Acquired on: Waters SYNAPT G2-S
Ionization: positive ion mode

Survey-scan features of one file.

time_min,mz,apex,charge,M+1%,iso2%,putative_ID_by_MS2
7.62,841.206,1.1e4,-,-,-,
7.62,841.264,1.1e4,-,-,-,
7.62,794.638,1.0e4,-,-,-,
7.62,752.976,1.0e4,-,-,-,
7.62,752.922,8.9e3,-,-,-,
7.62,1021.320,8.3e3,2,62,-,
7.62,753.027,8.0e3,-,-,-,
7.62,1021.465,7.9e3,-,-,-,
7.62,953.769,7.8e3,-,-,-,
7.62,794.583,7.6e3,3,111,-,
7.62,841.678,7.4e3,1,38,-,
7.62,1021.395,6.7e3,-,-,-,
7.62,953.232,6.3e3,3,208,-,
7.62,752.025,6.0e3,-,-,-,
7.62,794.526,5.9e3,3,158,-,
7.62,793.634,5.7e3,-,-,-,
7.62,793.693,5.7e3,-,-,-,
7.62,751.868,5.6e3,-,-,-,
7.62,753.183,5.4e3,-,-,-,
7.62,840.498,5.2e3,-,-,-,
7.62,841.793,5.0e3,-,-,-,
7.62,1100.039,4.9e3,-,-,-,
7.62,794.472,4.8e3,2,132,-,
7.62,1100.116,4.7e3,-,-,-,
7.62,793.858,4.6e3,-,-,-,
7.62,1021.252,4.5e3,2,116,-,
7.62,1100.194,4.5e3,-,-,-,
7.62,953.167,4.3e3,-,-,-,
7.62,1099.806,4.3e3,-,-,-,
7.62,1191.454,4.2e3,-,-,-,
7.62,893.656,4.2e3,-,-,-,
7.62,752.711,4.1e3,-,-,-,
7.62,894.282,4.0e3,-,-,-,
7.62,892.967,4.0e3,-,-,-,
7.62,715.374,3.9e3,-,-,-,
7.62,892.783,3.8e3,-,-,-,
7.62,1191.788,3.6e3,-,-,-,
7.62,1191.373,3.0e3,-,-,-,
7.62,1191.705,2.8e3,-,-,-,
7.66,953.431,1.2e4,-,-,-,
7.66,794.694,1.1e4,-,-,-,
7.66,841.618,1.0e4,-,-,-,
7.66,894.157,9.4e3,-,-,-,
7.66,753.080,6.1e3,-,-,-,
7.66,793.805,5.8e3,-,-,-,
7.66,1191.621,4.7e3,-,-,-,
7.66,841.089,3.9e3,-,-,-,
7.66,840.324,3.8e3,-,-,-,
7.66,751.983,3.6e3,-,-,-,
7.66,1100.346,2.8e3,-,-,-,
7.66,894.402,2.5e3,-,-,-,
7.66,750.657,2.3e3,-,-,-,
7.70,1021.533,8.5e3,-,-,-,
7.70,714.376,3.6e3,-,-,-,
7.70,793.973,2.8e3,-,-,-,
7.70,795.198,2.4e3,-,-,-,
7.73,895.463,2.7e3,-,-,-,
7.83,841.146,5.5e3,-,-,-,
7.83,841.333,4.4e3,-,-,-,
7.83,841.742,3.4e3,-,-,-,
7.83,840.381,3.4e3,-,-,-,
7.83,795.028,3.3e3,-,-,-,
8.16,793.749,3.4e3,-,-,-,
8.24,840.711,4.1e3,-,-,-,
8.24,821.440,3.9e3,-,-,-,
8.34,894.158,5.0e3,-,-,-,
8.53,892.126,3.2e3,-,-,-,
8.63,794.584,3.9e3,-,-,-,
8.71,841.322,6.1e3,-,-,-,
8.71,841.673,3.2e3,-,-,-,
8.74,893.783,5.2e3,-,-,-,
8.74,1021.534,4.6e3,-,-,-,
8.74,953.232,3.9e3,-,-,-,
8.80,841.618,3.3e3,-,-,-,
8.84,894.030,6.0e3,-,-,-,
8.96,794.862,5.2e3,-,-,-,
8.96,953.702,3.7e3,-,-,-,
8.99,953.300,5.3e3,-,-,-,
9.05,894.093,6.0e3,-,-,-,
9.05,752.974,3.7e3,-,-,-,
9.05,893.651,3.4e3,-,-,-,
9.13,953.432,5.8e3,-,-,-,
9.13,794.917,3.3e3,-,-,-,
9.17,841.500,5.8e3,-,-,-,
9.20,841.264,5.3e3,-,-,-,
9.20,841.559,4.6e3,-,-,-,
9.30,841.620,4.9e3,-,-,-,
9.30,794.804,4.0e3,-,-,-,
9.30,794.860,2.9e3,-,-,-,
9.34,841.207,4.3e3,-,-,-,
9.37,841.436,6.2e3,-,-,-,
9.37,1021.466,3.8e3,-,-,-,
9.41,893.839,5.3e3,-,-,-,
9.45,953.244,3.3e3,-,-,-,
9.48,1100.264,2.4e3,-,-,-,
9.54,1021.614,3.1e3,-,-,-,
9.54,794.640,2.8e3,-,-,-,
9.54,1021.317,2.6e3,-,-,-,
9.61,1021.388,4.8e3,-,-,-,
9.61,794.808,3.1e3,-,-,-,
9.61,841.614,2.1e3,-,-,-,
9.61,96.961,1.9e3,-,-,-,
9.68,894.097,4.1e3,-,-,-,
9.68,794.748,2.2e3,-,-,-,
9.81,953.299,3.2e3,-,-,-,
9.88,894.090,3.1e3,-,-,-,
10.05,841.443,3.6e3,-,-,-,
10.07,1021.461,1.8e3,-,-,-,
10.14,841.202,1.8e3,-,-,-,
10.20,953.697,2.3e3,-,-,-,
10.51,960.407,1.6e3,-,-,-,
10.54,621.329,1.6e3,-,-,-,
10.83,332.329,4.5e3,-,-,-,
10.83,402.355,2.2e3,-,-,-,
10.83,861.471,8.5e2,-,-,-,
10.89,99.969,6.2e2,-,-,-,
10.89,209.189,6.1e2,-,-,-,
10.95,124.964,9.7e2,-,-,-,
11.02,518.286,1.7e4,1,25,8,
11.02,326.376,1.6e3,-,-,-,
11.07,337.103,2.9e3,1,29,-,
11.10,149.059,1.2e3,-,-,-,
11.13,186.185,6.5e2,-,-,-,
11.19,839.283,4.5e3,1,40,-,
11.19,823.309,3.3e3,-,-,-,
11.19,818.354,1.1e3,-,-,-,
11.22,360.360,9.0e2,-,-,-,
11.22,846.380,8.1e2,-,-,-,
11.29,430.386,1.8e3,2,31,-,
11.37,285.093,7.4e2,-,-,-,
11.39,622.333,9.7e2,-,-,-,
11.39,115.964,8.0e2,-,-,-,
11.39,90.507,5.9e2,-,-,-,
11.39,322.179,5.2e2,-,-,-,
11.43,99.512,8.1e2,-,-,-,
11.50,621.329,2.8e3,-,-,-,
11.50,200.200,5.2e2,-,-,-,
11.53,327.076,3.2e3,1,24,-,
11.58,577.202,6.9e2,-,-,-,
11.60,603.317,8.6e2,-,-,-,
11.60,388.392,7.4e2,-,-,-,
11.60,341.092,5.6e2,-,-,-,
11.60,523.258,5.4e2,-,-,-,
11.65,211.109,9.6e2,-,-,-,
11.65,289.152,5.7e2,-,-,-,
11.68,98.984,1.3e3,-,-,-,
11.68,155.046,8.5e2,-,-,-,
11.68,267.171,7.8e2,-,-,-,
11.73,235.168,1.9e3,-,-,-,
11.73,249.184,9.5e2,-,-,-,
11.73,275.109,9.2e2,-,-,-,
11.73,133.064,7.7e2,-,-,-,
11.76,161.096,1.5e3,-,-,-,
11.76,457.288,9.2e2,-,-,-,
11.76,209.153,7.8e2,-,-,-,
11.76,241.214,5.1e2,-,-,-,
11.83,105.033,8.1e2,-,-,-,
11.83,355.223,8.0e2,-,-,-,
11.83,283.076,7.1e2,-,-,-,
11.86,365.134,4.6e3,1,23,-,
11.86,381.108,1.7e3,1,25,-,
11.86,163.075,1.4e3,-,-,-,
11.86,892.536,8.3e2,1,86,-,
11.86,584.306,6.8e2,1,36,-,
11.92,848.511,9.4e2,1,73,-,
11.92,388.210,6.0e2,-,-,-,
11.92,467.224,5.1e2,-,-,-,
11.95,804.483,9.5e2,1,59,-,
11.95,689.597,5.2e2,-,-,-,
11.98,505.180,2.9e3,1,33,-,
11.98,512.282,2.9e3,1,28,-,
11.98,489.206,2.4e3,1,22,-,
11.98,299.160,2.0e3,1,15,-,
11.98,437.202,1.4e3,1,31,-,
11.98,484.251,1.2e3,-,-,-,
11.98,163.039,8.4e2,-,-,-,
11.98,225.112,6.3e2,-,-,-,
11.98,523.352,5.7e2,-,-,-,
12.02,335.123,1.6e4,1,18,-,
12.02,399.248,8.5e3,1,23,-,
12.02,351.097,8.4e3,1,18,10,
12.02,149.023,4.6e3,1,9,-,C8H5O3+
12.02,395.204,2.6e3,1,32,-,
12.02,421.230,2.1e3,1,14,-,
12.02,91.054,1.1e3,-,-,-,
12.02,205.085,7.8e2,-,-,-,
12.02,199.072,6.6e2,-,-,-,
12.02,313.142,5.3e2,-,-,-,
12.02,177.090,5.2e2,-,-,-,
12.02,717.514,4.9e2,-,-,-,
12.05,368.422,2.2e3,1,21,-,
12.05,276.053,5.1e2,-,-,-,
12.14,313.234,4.9e2,-,-,-,
12.17,550.428,5.8e2,-,-,-,
12.17,317.113,5.2e2,-,-,-,
12.20,301.139,4.4e3,1,17,-,
12.24,273.184,1.0e3,-,-,-,
12.27,815.557,5.0e2,-,-,-,
12.29,746.523,7.0e2,1,60,-,
12.31,703.493,7.7e2,-,-,-,
12.31,482.369,6.5e2,-,-,-,
12.31,965.693,5.1e2,-,-,-,
12.35,658.468,1.6e3,1,31,-,
12.35,702.494,1.0e3,-,-,-,
12.35,285.092,8.3e2,-,-,-,
12.35,766.525,5.1e2,-,-,-,
12.38,620.155,3.7e3,1,28,8,
12.38,575.098,3.0e3,1,28,-,
12.38,592.125,1.3e3,1,46,-,
12.38,613.052,7.2e2,-,-,-,
12.38,597.082,6.4e2,1,49,-,
12.40,570.417,2.0e3,1,31,-,
12.40,614.443,1.5e3,1,49,-,
12.40,546.397,7.0e2,-,-,-,
12.40,815.570,6.8e2,-,-,-,
12.40,745.534,5.2e2,-,-,-,
12.40,635.375,4.9e2,-,-,-,
12.43,813.546,5.4e2,-,-,-,
12.43,743.515,4.9e2,-,-,-,
12.45,722.499,6.6e2,-,-,-,
12.45,291.229,6.1e2,-,-,-,
12.47,526.391,1.3e3,1,37,-,
12.47,482.365,6.9e2,1,47,-,
12.47,441.293,6.3e2,-,-,-,
12.47,678.478,5.4e2,-,-,-,
12.49,227.199,1.5e3,-,-,-,
12.49,813.568,6.9e2,-,-,-,
12.49,943.710,5.5e2,-,-,-,
12.52,747.549,9.6e2,-,-,-,
12.52,719.531,9.3e2,-,-,-,
12.52,228.231,8.2e2,-,-,-,
12.52,603.322,7.2e2,1,56,-,
12.52,634.450,5.6e2,-,-,-,
12.52,228.266,5.5e2,-,-,-,
12.52,255.209,5.5e2,-,-,-,
12.56,117.069,7.7e2,-,-,-,
12.56,270.276,6.3e2,-,-,-,
12.56,441.320,5.9e2,-,-,-,
12.58,502.369,6.2e2,-,-,-,
12.58,590.421,5.8e2,-,-,-,
12.58,283.222,5.0e2,-,-,-,
12.63,457.266,5.8e2,-,-,-,
12.63,331.223,5.2e2,-,-,-,
12.63,826.612,4.9e2,-,-,-,
12.66,122.071,1.6e3,-,-,-,
12.66,719.544,8.3e2,-,-,-,
12.66,731.511,7.7e2,-,-,-,
12.66,627.532,6.8e2,-,-,-,
12.66,918.679,6.4e2,-,-,-,
12.66,787.581,6.1e2,-,-,-,
12.66,941.692,5.0e2,-,-,-,
12.69,279.092,4.2e3,1,24,-,C18H15OP [M+H]+
12.69,313.212,8.2e2,-,-,-,
12.69,833.586,5.8e2,-,-,-,
12.69,811.570,5.0e2,-,-,-,
12.73,325.210,2.1e3,-,-,-,
12.73,717.520,1.2e3,-,-,-,
12.73,944.695,6.3e2,-,-,-,
12.73,757.511,6.2e2,-,-,-,
12.73,928.720,6.1e2,-,-,-,
12.78,309.202,1.2e3,-,-,-,
12.78,96.961,1.1e3,-,-,-,
12.82,494.562,1.4e3,-,-,-,
12.82,771.565,8.9e2,-,-,-,
12.82,951.722,7.1e2,-,-,-,
12.82,815.563,5.8e2,-,-,-,
12.82,947.705,5.7e2,-,-,-,
12.82,792.625,4.9e2,-,-,-,
12.85,98.961,6.3e3,-,-,-,
12.85,100.957,2.2e3,-,-,-,
12.85,297.238,1.5e3,-,-,-,
12.85,124.964,1.1e3,-,-,-,
12.85,126.960,6.1e2,-,-,-,
12.85,326.213,5.6e2,-,-,-,
12.85,787.537,5.1e2,-,-,-,
12.85,761.572,5.1e2,-,-,-,
12.85,930.745,5.0e2,-,-,-,
12.85,1007.692,5.0e2,-,-,-,
12.88,640.582,2.5e3,1,40,-,
12.88,610.572,2.1e3,1,36,-,
12.88,115.964,7.8e2,-,-,-,
12.88,615.483,6.5e2,-,-,-,
12.88,165.991,6.2e2,-,-,-,
12.88,788.548,5.6e2,-,-,-,
12.88,663.449,5.2e2,-,-,-,
12.92,689.598,1.8e3,-,-,-,
12.92,251.045,1.2e3,-,-,-,
12.92,341.265,7.6e2,-,-,-,
12.92,959.688,6.6e2,-,-,-,
12.92,90.507,5.9e2,-,-,-,
12.92,963.674,5.0e2,-,-,-,
12.95,139.988,4.2e3,-,-,-,
12.95,141.983,1.9e3,-,-,-,
12.95,981.673,9.3e2,-,-,-,
12.95,720.535,8.1e2,-,-,-,
12.95,801.557,7.3e2,-,-,-,
12.95,357.237,7.0e2,-,-,-,
12.95,815.593,6.6e2,-,-,-,
12.95,979.661,5.3e2,-,-,-,
13.01,746.536,5.4e2,-,-,-,
13.04,773.570,1.3e3,-,-,-,
13.04,717.525,1.2e3,-,-,-,
13.04,941.689,1.2e3,-,-,-,
13.04,731.524,9.3e2,-,-,-,
13.04,468.382,6.6e2,-,-,-,
13.04,140.994,5.4e2,-,-,-,
13.04,645.544,5.3e2,-,-,-,
13.07,271.104,5.7e2,-,-,-,
13.07,825.630,5.3e2,-,-,-,
13.07,942.706,5.2e2,-,-,-,
13.11,522.593,3.6e3,1,30,-,
13.11,899.674,1.0e3,-,-,-,
13.11,789.556,8.0e2,-,-,-,
13.11,753.585,7.2e2,-,-,-,
13.11,601.514,6.3e2,-,-,-,
13.14,774.581,8.4e2,-,-,-,
13.14,773.585,6.9e2,-,-,-,
13.14,285.093,6.3e2,-,-,-,
13.14,773.521,6.0e2,-,-,-,
13.14,771.599,5.5e2,-,-,-,
13.14,939.694,5.4e2,-,-,-,
13.14,221.151,5.4e2,-,-,-,
13.14,947.682,5.2e2,-,-,-,
13.18,668.615,2.3e3,1,45,-,
13.18,370.352,1.3e3,-,-,-,
13.18,441.295,1.2e3,-,-,-,
13.18,923.684,1.2e3,-,-,-,
13.18,813.572,1.1e3,-,-,-,
13.18,927.727,9.9e2,-,-,-,
13.18,899.691,9.1e2,-,-,-,
13.18,926.702,7.7e2,-,-,-,
13.18,684.574,7.7e2,-,-,-,
13.18,536.163,7.4e2,-,-,-,
13.18,521.381,7.1e2,-,-,-,
13.18,868.607,6.5e2,1,67,-,
13.18,757.547,6.5e2,-,-,-,
13.18,143.959,6.4e2,-,-,-,
13.18,704.560,6.4e2,-,-,-,
13.18,857.640,5.4e2,-,-,-,
13.18,526.392,5.4e2,-,-,-,
13.18,731.571,5.3e2,-,-,-,
13.18,883.685,5.1e2,-,-,-,
13.18,355.281,4.9e2,-,-,-,
13.23,269.098,3.5e4,1,17,4,2;4-Diethyl-thioxanthen-9-one; C17H16OS [M+H]+
13.23,177.113,1.8e3,-,-,-,
13.23,719.536,1.6e3,-,-,-,
13.23,241.067,1.1e3,-,-,-,
13.23,718.521,8.3e2,-,-,-,
13.23,181.108,7.0e2,-,-,-,
13.23,867.614,6.7e2,-,-,-,
13.23,985.712,6.0e2,-,-,-,
13.23,213.036,5.6e2,-,-,-,
13.23,733.533,5.2e2,-,-,-,
13.23,293.208,5.1e2,-,-,-,
13.23,817.580,5.0e2,-,-,-,
13.23,549.410,4.9e2,-,-,-,
13.27,111.091,4.8e3,-,-,-,C6H11N2+
13.27,97.969,2.4e3,-,-,-,
13.27,122.071,2.3e3,-,-,-,
13.27,638.604,2.2e3,1,45,-,
13.27,113.963,1.6e3,-,-,-,
13.27,927.709,1.3e3,-,-,-,
13.27,140.118,1.3e3,-,-,-,
13.27,206.139,1.1e3,-,-,-,
13.27,785.566,9.1e2,-,-,-,
13.27,967.707,8.3e2,-,-,-,
13.27,940.682,8.3e2,-,-,-,
13.27,181.144,8.0e2,-,-,-,
13.27,139.123,7.8e2,-,-,-,
13.27,202.108,7.6e2,-,-,-,
13.27,107.060,7.4e2,-,-,-,
13.27,957.660,7.1e2,-,-,-,
13.27,137.107,6.6e2,-,-,-,
13.27,897.664,6.1e2,-,-,-,
13.27,913.643,6.1e2,1,84,-,
13.27,915.683,6.1e2,-,-,-,
13.27,635.492,5.9e2,-,-,-,
13.27,983.682,5.7e2,-,-,-,
13.27,149.023,5.5e2,-,-,-,
13.27,243.133,5.2e2,-,-,-,
13.27,741.560,4.9e2,-,-,-,
13.30,151.097,3.8e3,-,-,-,
13.30,634.637,2.4e3,-,-,-,
13.30,192.123,2.1e3,-,-,-,
13.30,413.264,1.5e3,-,-,-,
13.30,114.102,1.3e3,-,-,-,
13.30,925.677,1.0e3,-,-,-,
13.30,457.270,9.9e2,-,-,-,
13.30,840.633,9.9e2,-,-,-,
13.30,937.642,7.9e2,-,-,-,
13.30,169.144,7.7e2,-,-,-,
13.30,788.541,7.7e2,-,-,-,
13.30,453.782,7.5e2,-,-,-,
13.30,125.107,7.4e2,-,-,-,
13.30,817.607,5.9e2,-,-,-,
13.30,85.076,5.8e2,-,-,-,
13.30,911.630,5.4e2,-,-,-,
13.30,103.956,5.3e2,-,-,-,
13.30,167.092,5.2e2,-,-,-,
13.33,194.139,1.5e3,-,-,-,
